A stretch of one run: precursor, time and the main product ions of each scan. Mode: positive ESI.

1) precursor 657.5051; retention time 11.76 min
109.101 (8); 128.121 (7); 141.142 (6); 210.077 (7); 253.162 (6); 264.247 (6); 266.290 (7); 282.281 (7); 319.224 (7); 321.228 (7); 339.289 (9); 340.312 (7); 341.301 (8); 350.277 (7); 353.196 (7); 355.253 (8); 377.275 (7); 496.419 (7); 653.189 (6); 654.675 (8); 655.498 (8); 657.508 (100)

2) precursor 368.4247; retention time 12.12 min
87.043 (17); 95.082 (16); 98.916 (17); 104.009 (13); 105.068 (19); 113.133 (8); 135.113 (15); 147.084 (14); 161.132 (14); 162.992 (12); 185.889 (12); 204.164 (13); 230.141 (11); 240.121 (13); 288.129 (10); 295.132 (9); 295.942 (22); 324.329 (27); 324.379 (14); 325.331 (11); 329.324 (7); 368.425 (100)

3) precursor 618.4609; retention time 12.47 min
80.945 (17); 124.088 (15); 125.917 (10); 146.976 (12); 157.137 (9); 184.205 (10); 185.077 (11); 206.086 (13); 243.211 (10); 264.270 (11); 282.328 (12); 305.345 (9); 332.318 (9); 359.362 (10); 552.526 (10); 560.503 (100); 560.596 (15); 561.502 (24); 562.503 (12); 600.531 (11); 615.586 (16); 616.585 (23)

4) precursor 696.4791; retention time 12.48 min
87.041 (6); 117.090 (6); 158.019 (5); 159.140 (6); 163.081 (6); 233.169 (8); 256.173 (5); 278.219 (8); 420.360 (6); 435.421 (6); 538.639 (5); 560.502 (100); 560.715 (6); 561.508 (41); 562.512 (9); 565.559 (6); 630.584 (5); 633.493 (6); 656.559 (5); 676.723 (5); 693.477 (5); 694.631 (23)

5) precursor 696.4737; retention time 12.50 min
90.970 (7); 158.018 (8); 158.966 (6); 175.135 (5); 184.072 (6); 193.124 (6); 243.236 (7); 277.211 (6); 294.344 (5); 341.332 (6); 383.353 (6); 412.046 (7); 560.379 (5); 560.500 (100); 561.502 (38); 562.507 (11); 564.682 (5); 640.561 (5); 646.548 (6); 692.675 (6); 694.467 (5); 694.626 (14)

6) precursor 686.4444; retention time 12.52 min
101.068 (10); 105.031 (13); 139.144 (9); 150.098 (11); 156.075 (11); 182.154 (10); 296.240 (9); 370.361 (14); 372.249 (10); 523.353 (11); 543.989 (11); 558.489 (10); 560.499 (100); 560.615 (10); 561.503 (45); 562.510 (9); 565.671 (9); 570.599 (10); 620.570 (12); 640.551 (11); 684.572 (17); 684.628 (10)

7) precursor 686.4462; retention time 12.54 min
123.075 (10); 183.205 (11); 232.145 (12); 264.266 (10); 369.222 (13); 406.379 (10); 426.182 (10); 478.270 (13); 484.458 (13); 503.365 (11); 555.997 (11); 556.461 (12); 560.289 (11); 560.500 (100); 561.503 (49); 562.510 (21); 562.605 (12); 563.508 (11); 601.544 (10); 631.362 (13); 657.229 (10); 684.590 (12)

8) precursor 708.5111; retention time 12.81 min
83.081 (8); 184.069 (19); 186.081 (8); 439.200 (15); 495.223 (8); 495.266 (39); 495.365 (9); 496.265 (16); 497.267 (11); 497.301 (8); 511.160 (8); 551.328 (100); 552.333 (32); 553.332 (22); 591.498 (9); 607.391 (91); 608.397 (30); 609.399 (19); 663.453 (65); 664.457 (52); 664.565 (8); 665.464 (11)

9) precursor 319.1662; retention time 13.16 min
77.036 (19); 94.036 (13); 107.056 (17); 119.064 (13); 123.075 (15); 131.062 (15); 162.066 (13); 197.086 (14); 201.870 (14); 202.059 (14); 212.143 (18); 213.114 (100); 221.136 (15); 222.088 (14); 223.087 (14); 236.103 (14); 237.142 (19); 238.105 (35); 263.804 (14); 264.134 (17); 278.136 (24); 319.166 (96)

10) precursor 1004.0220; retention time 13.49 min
133.036 (17); 140.069 (13); 222.006 (11); 234.936 (11); 292.022 (17); 378.847 (13); 383.006 (12); 473.097 (13); 518.257 (14); 604.775 (11); 606.673 (11); 616.880 (11); 619.831 (12); 758.594 (16); 776.769 (11); 810.569 (11); 876.764 (12); 943.986 (100); 944.129 (12); 944.987 (48); 946.010 (17); 946.120 (12)

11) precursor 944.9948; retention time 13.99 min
99.894 (41); 162.051 (66); 326.925 (42); 364.348 (65); 524.986 (52); 549.864 (41); 563.252 (40); 567.042 (61); 567.075 (42); 657.774 (61); 700.953 (41); 710.734 (47); 721.095 (43); 722.708 (40); 739.704 (48); 768.602 (39); 775.761 (48); 779.658 (58); 815.160 (44); 837.559 (39); 852.189 (42); 944.992 (100)

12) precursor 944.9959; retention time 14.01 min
106.984 (48); 339.956 (32); 520.831 (47); 544.813 (31); 556.897 (40); 570.024 (36); 584.326 (26); 588.857 (26); 592.717 (26); 595.168 (36); 601.845 (27); 655.701 (26); 666.367 (29); 697.353 (49); 714.013 (28); 726.287 (33); 729.797 (34); 740.153 (27); 776.658 (34); 786.901 (39); 804.649 (28); 944.991 (100)

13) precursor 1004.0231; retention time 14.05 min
157.085 (12); 176.068 (12); 232.994 (10); 365.264 (13); 539.857 (10); 552.703 (15); 644.325 (12); 750.749 (15); 770.882 (9); 836.199 (13); 840.746 (10); 853.085 (11); 855.601 (9); 863.580 (9); 864.573 (11); 877.120 (11); 895.924 (10); 922.965 (8); 926.810 (9); 943.989 (100); 944.997 (14); 949.458 (10)

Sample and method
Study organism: Homo sapiens
Instrument: maXis
Study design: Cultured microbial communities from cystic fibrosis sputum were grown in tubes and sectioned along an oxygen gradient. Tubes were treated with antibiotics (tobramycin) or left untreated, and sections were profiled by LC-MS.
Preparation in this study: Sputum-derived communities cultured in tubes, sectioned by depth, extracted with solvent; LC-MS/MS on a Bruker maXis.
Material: sputum culture section
Treatment: tobramycin
Project: 3D WinCF Tubes
MassIVE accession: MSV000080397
